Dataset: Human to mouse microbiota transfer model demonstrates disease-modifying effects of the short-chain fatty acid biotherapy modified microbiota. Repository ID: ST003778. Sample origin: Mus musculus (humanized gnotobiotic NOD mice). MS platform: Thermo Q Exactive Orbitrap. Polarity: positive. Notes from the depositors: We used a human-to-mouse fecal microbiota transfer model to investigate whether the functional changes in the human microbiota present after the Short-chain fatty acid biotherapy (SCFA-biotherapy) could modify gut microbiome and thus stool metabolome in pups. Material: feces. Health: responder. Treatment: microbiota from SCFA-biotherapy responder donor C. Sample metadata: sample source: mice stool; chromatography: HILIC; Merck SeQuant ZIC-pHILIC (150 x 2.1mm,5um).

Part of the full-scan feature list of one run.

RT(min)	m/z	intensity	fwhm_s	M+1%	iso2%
21.57	303.1555	1.2e8	15	14	-
21.70	161.1289	9.8e6	14	8	-
21.73	180.0872	7.1e6	32	-	-
21.95	229.1189	1.1e7	33	12	2
22.05	319.1489	1.7e7	18	15	2
22.06	199.1084	2.8e7	18	10	1
22.10	185.1403	7.9e6	23	8	-
22.21	147.1132	7.2e7	14	7	-
22.21	130.0866	2.2e7	14	7	-
22.93	292.1508	7.3e6	48	13	-
23.46	176.1228	8.0e6	23	-	-
23.51	175.1194	1.2e8	23	-	-
23.51	185.1278	1.2e7	22	-	-
23.84	255.0980	1.8e7	46	-	-
23.84	123.0555	7.1e6	48	7	-
23.89	132.1134	1.1e7	31	-	-
27.19	212.0956	8.9e7	199	7	-
27.41	276.7284	5.7e6	90	-	-
27.44	239.1284	1.2e7	18	15	-
27.46	340.2597	3.4e8	83	40	-
27.46	453.3443	2.0e8	31	27	4
27.46	227.1759	1.1e8	30	12	1
27.46	276.1962	4.9e7	24	18	-
27.46	470.3709	4.1e7	26	-	-
27.46	163.0757	9.8e6	22	15	-
27.47	696.5388	7.5e6	28	45	-
27.49	200.2015	6.4e6	21	17	-
27.50	471.3742	1.2e7	27	16	-
27.53	679.5119	6.1e7	37	-	-
28.39	453.8457	6.3e6	39	10	-
28.41	680.5150	2.5e7	47	23	5
